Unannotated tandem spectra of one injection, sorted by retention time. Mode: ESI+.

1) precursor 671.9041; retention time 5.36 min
m/z        intensidad
80.054     12
89.059     41
102.068    22
113.061    7
122.062    6
124.080    29
131.074    6
133.085    100
134.088    12
144.080    8
146.092    19
155.097    7
166.087    12
168.105    10
177.111    39
178.114    6
188.100    21
199.124    10
207.784    7
221.140    13
222.136    6
232.129    16
254.145    8
254.988    6
265.165    6
276.155    10
340.958    5
669.328    6

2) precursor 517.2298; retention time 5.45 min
m/z        intensidad
133.084    12
140.071    5
142.938    100
397.266    11

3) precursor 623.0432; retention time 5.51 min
m/z        intensidad
89.060     9
133.084    4
269.938    4
291.937    5
331.955    9
351.958    7
353.956    6
393.969    16
413.977    11
415.973    12
455.987    15
457.981    6
475.994    19
477.991    33
540.005    100
541.009    13
558.018    29
559.017    5

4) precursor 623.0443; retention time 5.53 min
m/z        intensidad
89.059     4
133.086    10
289.939    5
331.954    12
393.972    19
395.967    6
413.976    10
415.969    12
455.988    17
457.983    7
475.990    20
477.989    35
540.006    100
541.008    15
558.017    25

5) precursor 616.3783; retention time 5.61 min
m/z        intensidad
89.058     81
102.067    73
117.091    22
124.081    79
133.084    87
144.077    26
155.098    45
166.088    57
175.095    21
177.113    100
190.121    32
201.110    19
210.115    48
221.132    25
232.125    22
320.897    19
323.146    21
325.148    29
525.283    37
582.403    21
613.314    19
614.340    29

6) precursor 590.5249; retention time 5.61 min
m/z        intensidad
87.044     7
89.059     17
102.067    14
117.089    5
124.080    15
133.085    23
137.059    7
146.094    7
166.090    9
177.112    17
180.101    28
188.103    12
210.115    6
232.130    8
276.153    5
303.170    100
304.167    5
343.164    6
384.706    5
428.230    5
453.225    6
468.248    17
469.244    6

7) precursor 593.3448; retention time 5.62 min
m/z        intensidad
73.028     5
89.059     13
124.077    6
133.085    8
177.114    4
180.101    100
181.103    11
303.171    55
304.169    11
343.165    19
344.170    17
468.248    12

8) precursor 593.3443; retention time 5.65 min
m/z        intensidad
89.059     5
124.075    11
180.101    100
181.105    7
303.169    45
304.173    10
343.165    13
344.173    10
468.250    6
469.248    5

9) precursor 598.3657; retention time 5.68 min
m/z        intensidad
73.029     11
89.059     5
102.066    9
124.083    5
133.086    16
144.076    6
177.113    21
180.101    71
188.102    5
209.078    4
213.786    4
221.133    4
303.169    100
304.175    28
305.188    15
306.184    8
308.156    4
470.264    14
471.273    5
595.344    14

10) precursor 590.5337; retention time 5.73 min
m/z        intensidad
124.080    4
133.084    9
180.101    24
303.170    100
304.173    12
468.246    14

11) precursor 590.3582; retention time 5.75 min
m/z        intensidad
89.059     9
102.067    7
124.077    5
133.086    15
144.076    5
180.102    100
254.936    5
287.153    5
303.169    60
343.161    6
344.169    8
468.248    7
469.261    4

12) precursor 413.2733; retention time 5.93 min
m/z        intensidad
119.084    100
163.927    79

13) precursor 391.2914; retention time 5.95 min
m/z        intensidad
95.085     12
105.069    20
107.085    25
109.101    15
119.085    18
121.101    13
131.083    12
133.100    21
135.116    12
143.084    15
145.100    100
147.116    27
149.132    43
157.100    22
159.115    30
161.133    15
171.115    14
185.132    12
199.147    36
201.164    19
213.164    35
215.178    21
227.179    15
309.257    75
310.261    13
319.242    12
337.252    19
355.263    31

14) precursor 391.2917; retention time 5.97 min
m/z        intensidad
95.086     13
105.068    28
107.084    25
109.101    15
119.086    18
121.100    26
131.086    12
133.101    34
135.116    13
145.100    100
146.103    11
147.115    29
149.132    19
159.116    28
161.129    16
169.102    11
171.117    12
187.147    12
199.147    36
201.163    26
213.165    21
215.178    21
227.177    14
309.257    68
310.262    21
319.244    17
337.253    15
355.264    25

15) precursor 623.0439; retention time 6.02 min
m/z        intensidad
289.944    5
331.953    10
351.959    9
393.973    18
395.966    5
413.974    9
415.972    13
455.985    11
457.984    6
475.993    17
477.988    36
540.006    100
541.010    10
558.017    26
559.020    4

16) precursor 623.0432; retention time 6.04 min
m/z        intensidad
289.944    7
311.948    5
331.952    12
349.963    5
393.969    22
395.970    5
413.978    12
415.970    14
455.984    20
457.982    7
475.992    24
477.990    42
478.982    6
540.007    100
541.006    13
558.016    37

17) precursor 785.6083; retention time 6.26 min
m/z        intensidad
215.181    5
229.195    5
339.269    11
357.278    100
358.281    21
375.288    8

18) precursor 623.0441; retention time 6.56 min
m/z        intensidad
125.990    4
289.941    6
311.950    5
331.953    8
333.949    4
351.958    5
393.972    18
413.978    13
415.970    9
455.988    14
457.982    8
475.992    19
477.990    35
540.005    100
541.008    9
542.012    4
558.017    28

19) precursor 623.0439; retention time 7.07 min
m/z        intensidad
311.948    4
331.957    7
351.960    5
393.973    19
413.978    10
415.970    14
455.990    15
457.984    6
475.994    19
477.986    27
478.989    7
540.006    100
541.010    8
558.018    29

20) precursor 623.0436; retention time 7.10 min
m/z        intensidad
289.941    4
311.942    4
331.953    11
351.962    6
393.969    12
413.976    11
415.973    9
455.988    13
457.982    6
475.997    11
477.991    30
540.005    100
541.008    8
558.017    27

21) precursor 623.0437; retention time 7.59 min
m/z        intensidad
331.955    5
351.965    8
353.958    5
393.973    17
395.965    5
413.976    9
415.970    9
455.989    14
457.986    6
475.992    18
477.990    35
478.989    7
540.005    100
541.010    7
558.015    33

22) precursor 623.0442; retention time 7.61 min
m/z        intensidad
125.990    4
269.935    5
311.955    4
331.954    9
351.955    6
393.971    15
413.979    6
415.972    13
455.990    15
475.994    15
477.991    34
478.994    6
540.004    100
541.010    10
558.017    32

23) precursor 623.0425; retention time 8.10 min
m/z        intensidad
331.953    8
333.952    4
351.962    7
393.972    20
413.979    9
415.971    13
455.988    17
457.977    9
475.996    18
477.989    36
540.008    100
541.007    12
558.016    25

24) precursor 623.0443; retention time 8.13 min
m/z        intensidad
331.950    12
333.949    5
351.955    8
371.966    4
393.968    20
413.981    10
415.971    16
455.986    23
475.993    21
477.990    37
540.007    100
541.011    10
558.016    35

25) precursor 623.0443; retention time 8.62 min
m/z        intensidad
237.107    4
287.945    5
290.929    4
331.955    10
351.957    7
353.956    5
373.969    5
393.971    17
395.968    4
413.971    8
415.971    15
435.982    4
455.989    15
457.992    4
475.992    18
476.995    5
477.992    35
494.006    5
540.006    100
541.005    12
558.018    25

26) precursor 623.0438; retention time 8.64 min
m/z        intensidad
289.942    9
290.930    4
331.955    11
351.963    7
353.952    5
393.973    16
413.979    14
415.972    10
455.989    16
475.994    19
477.989    32
540.005    100
541.006    10
558.016    28

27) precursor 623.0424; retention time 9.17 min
m/z        intensidad
205.082    4
209.077    5
226.947    6
251.128    5
269.933    6
280.894    6
289.945    7
323.154    5
331.957    8
351.955    5
352.952    5
353.959    6
393.972    15
395.966    5
413.977    11
415.971    7
455.990    12
457.988    4
475.994    14
477.987    28
540.003    100
541.009    12
558.014    26

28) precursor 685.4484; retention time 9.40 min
m/z        intensidad
123.041    7
163.069    6
193.084    5
195.095    7
209.079    7
226.951    10
237.109    12
242.844    5
277.147    7
293.139    7
414.769    5
537.210    5
683.477    6
685.439    100

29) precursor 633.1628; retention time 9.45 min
m/z        intensidad
158.963    57
184.890    39
193.083    28
195.063    27
209.082    28
211.089    41
216.919    29
223.098    35
226.950    100
310.840    28
328.222    27
358.079    34
364.792    28
630.400    27
631.341    32
631.464    29

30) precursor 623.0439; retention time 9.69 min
m/z        intensidad
125.989    8
204.979    5
218.925    5
226.952    12
237.112    5
245.934    5
247.990    5
295.151    6
329.960    5
331.952    15
351.959    12
352.935    5
393.969    21
395.959    5
413.974    9
414.969    5
415.968    7
455.988    14
457.989    5
475.985    13
477.987    34
540.005    100
541.008    8
558.015    32
559.020    9
602.005    7
621.311    5
621.377    5

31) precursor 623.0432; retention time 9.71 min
m/z        intensidad
158.967    5
181.085    5
184.889    5
209.078    5
226.947    7
249.991    5
251.130    6
289.941    7
291.933    7
331.954    8
351.952    5
352.943    6
373.960    6
393.972    24
395.969    5
413.981    14
415.969    19
416.974    5
455.986    15
457.987    7
475.996    19
477.989    46
478.991    5
540.008    100
541.010    11
558.016    25
559.013    6

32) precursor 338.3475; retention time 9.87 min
m/z        intensidad
67.055     23
69.069     98
71.085     21
79.054     30
81.070     65
83.085     100
85.101     14
86.059     30
91.055     18
93.069     43
95.085     66
97.064     57
97.101     69
100.075    67
107.085    66
109.100    39
111.080    33
111.116    25
114.090    33
121.100    62
125.095    38
128.107    17
135.115    56
139.112    15
142.120    12
149.131    28
296.330    15
321.312    15

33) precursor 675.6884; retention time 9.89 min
m/z        intensidad
95.087     4
97.100     6
109.101    5
111.080    5
111.116    5
114.091    5
123.042    5
125.097    4
135.114    8
137.057    6
149.131    6
198.183    4
200.951    5
240.233    4
268.263    5
303.303    11
321.316    28
322.317    6
338.341    100
339.344    22

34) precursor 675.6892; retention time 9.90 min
m/z        intensidad
97.101     5
111.116    6
114.090    4
125.132    4
128.106    6
135.116    6
200.950    5
240.234    6
303.304    13
304.304    4
321.314    22
322.319    8
338.342    100
339.344    27

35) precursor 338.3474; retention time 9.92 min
m/z        intensidad
67.054     21
69.069     68
71.085     17
79.054     21
81.069     48
83.049     12
83.085     100
85.101     10
86.060     17
86.096     13
93.069     44
95.085     56
97.064     45
97.101     57
100.075    34
107.085    44
109.100    32
111.080    43
111.116    15
114.090    26
121.101    40
125.096    24
128.106    15
135.117    36
139.111    10
149.132    25
163.148    15
296.331    10

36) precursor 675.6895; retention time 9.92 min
m/z        intensidad
83.084     5
97.101     5
111.117    6
170.156    5
200.951    7
268.264    4
282.281    4
303.304    15
304.311    4
321.313    23
322.320    4
338.341    100
339.344    27
340.349    5

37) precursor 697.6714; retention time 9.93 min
m/z        intensidad
82.945     6
123.042    5
124.049    4
137.052    4
158.963    9
193.087    5
197.077    8
200.953    6
211.088    5
221.112    7
223.097    6
226.953    11
235.129    6
237.109    5
252.877    4
261.069    5
311.145    4
323.141    5
337.166    6
360.324    100
361.327    26
385.186    5
409.232    4
461.274    4
695.500    4

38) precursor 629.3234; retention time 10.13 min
m/z        intensidad
90.975     53
123.040    98
137.058    49
158.963    48
181.082    40
184.886    22
193.084    33
195.099    39
197.077    32
200.950    43
209.077    46
216.923    24
218.919    26
223.094    29
226.950    100
235.130    23
237.109    44
251.125    21
253.105    35
267.120    33
293.137    25
295.151    23
309.132    22
311.142    31
323.148    22
626.320    18
627.303    43
627.496    46

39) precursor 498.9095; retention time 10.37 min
m/z        intensidad
90.976     33
121.061    10
123.042    25
137.058    11
158.963    69
177.090    15
179.066    6
181.081    14
184.885    8
193.085    7
195.099    9
197.077    9
209.079    14
226.950    100
237.108    17
239.100    7
251.091    7
251.124    15
252.879    13
253.108    8
291.154    8
309.159    9
362.931    7
425.209    13
496.281    7
497.238    18
497.291    13
497.375    12

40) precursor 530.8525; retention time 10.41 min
m/z        intensidad
90.973     6
97.066     7
123.040    32
137.058    12
158.963    42
181.045    7
181.083    11
184.890    6
193.087    10
197.076    6
200.951    35
211.090    6
226.951    100
237.105    8
265.105    6
285.130    7
311.141    11
317.095    6
431.386    6
457.230    9
515.469    6
528.249    8
528.296    6
528.366    6
529.258    18
529.318    13

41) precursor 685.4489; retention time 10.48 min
m/z        intensidad
123.041    13
137.056    7
158.962    9
173.019    6
179.066    10
179.105    17
195.099    10
200.954    9
216.925    15
226.951    35
235.131    11
237.108    9
251.121    6
253.103    6
265.107    8
268.125    6
284.120    6
291.155    8
295.152    8
309.170    7
343.042    7
352.897    6
365.198    6
515.241    6
619.537    6
683.558    10
683.633    12
685.440    100

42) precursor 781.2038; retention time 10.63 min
m/z        intensidad
123.042    19
132.982    15
158.968    26
181.080    30
193.080    19
197.077    15
200.951    61
216.921    55
226.949    100
227.093    15
253.105    18
285.138    17
292.878    16
320.861    15
351.180    24
352.898    25
362.921    24
365.188    28
369.187    16
381.195    20
423.203    16
444.869    15
449.178    15
607.264    16

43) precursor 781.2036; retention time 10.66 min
m/z        intensidad
132.986    51
195.097    45
200.951    77
216.934    31
218.915    35
223.064    34
223.093    26
226.952    100
237.103    26
251.123    26
252.125    25
295.121    35
323.154    28
337.160    28
378.907    39
379.910    29
478.841    26
779.507    34

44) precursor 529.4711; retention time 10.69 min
m/z        intensidad
90.976     100
123.038    27
158.966    69
165.052    38
181.047    31
181.084    45
200.949    71
209.075    29
211.097    27
223.087    31
226.952    72
245.082    21
270.143    29
281.136    38
293.137    42
527.441    52

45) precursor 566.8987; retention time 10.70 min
m/z        intensidad
90.976     9
123.041    8
158.964    11
195.096    5
209.080    6
226.951    100
251.084    4
251.121    5
253.099    4
267.126    4
293.144    5
294.938    8
295.151    4
362.926    20
430.916    5
565.297    6
565.342    6

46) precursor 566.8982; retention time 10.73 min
m/z        intensidad
123.040    7
137.055    6
158.963    22
179.063    5
195.098    6
197.076    5
200.952    5
209.077    5
221.125    4
223.096    6
226.951    100
235.131    7
267.125    5
281.135    6
293.146    6
349.158    6
353.151    5
362.926    15
564.308    5
565.263    9
565.328    12

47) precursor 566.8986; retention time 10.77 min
m/z        intensidad
90.976     36
123.041    23
124.050    5
132.986    6
137.060    7
158.963    30
162.999    12
163.079    5
177.085    14
179.066    8
179.104    8
195.096    5
209.075    14
219.132    5
223.096    7
226.951    100
237.111    7
265.098    6
277.103    5
279.125    8
279.157    8
295.142    5
296.869    6
312.323    6
362.925    6
383.182    5

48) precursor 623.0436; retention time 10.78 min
m/z        intensidad
123.043    10
132.986    9
158.961    32
164.080    9
165.048    7
181.078    9
200.952    22
209.080    14
210.086    8
216.922    22
218.923    7
226.950    35
229.919    7
237.109    8
263.128    7
282.892    9
351.962    12
353.959    8
371.970    8
393.972    18
413.969    7
415.978    13
455.983    14
475.996    19
477.993    22
478.984    14
540.006    100
558.021    28

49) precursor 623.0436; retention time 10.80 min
m/z        intensidad
90.977     11
125.997    7
137.054    11
158.965    24
200.950    21
205.043    8
216.923    30
226.951    40
231.051    7
235.129    12
237.106    10
249.115    8
317.173    11
333.172    8
388.254    8
393.977    9
413.973    13
414.973    11
415.972    7
420.881    8
455.990    18
457.982    8
475.993    22
477.991    33
540.007    100
541.013    9
558.021    34
621.420    10

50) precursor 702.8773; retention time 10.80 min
m/z        intensidad
121.062    6
158.968    10
177.084    5
195.098    9
197.074    7
200.950    7
201.954    5
216.919    10
218.917    6
221.113    9
226.952    100
227.950    11
281.133    7
283.110    5
294.860    7
294.940    5
295.148    8
301.172    5
311.142    6
325.161    6
362.925    14
397.144    5
455.225    4
699.551    6
699.596    6
700.404    4
700.591    9
701.356    10

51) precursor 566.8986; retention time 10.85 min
m/z        intensidad
90.975     20
123.042    12
124.047    9
137.060    11
158.964    59
161.019    5
181.083    11
207.097    6
211.090    5
223.097    6
226.952    100
233.114    6
237.109    11
251.126    9
265.105    6
277.103    6
277.145    6
279.119    5
285.291    5
294.939    6
335.185    5
369.187    6
425.206    5
429.332    6
564.325    8
564.369    6
565.294    9
565.355    7

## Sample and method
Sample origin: Homo sapiens
Mass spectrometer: maXis
Material: feces
Clinical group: Crohn's disease
Study: IBD 200 Human Fecal and Serum Samples 020520
Tags: human, fecal, IBD
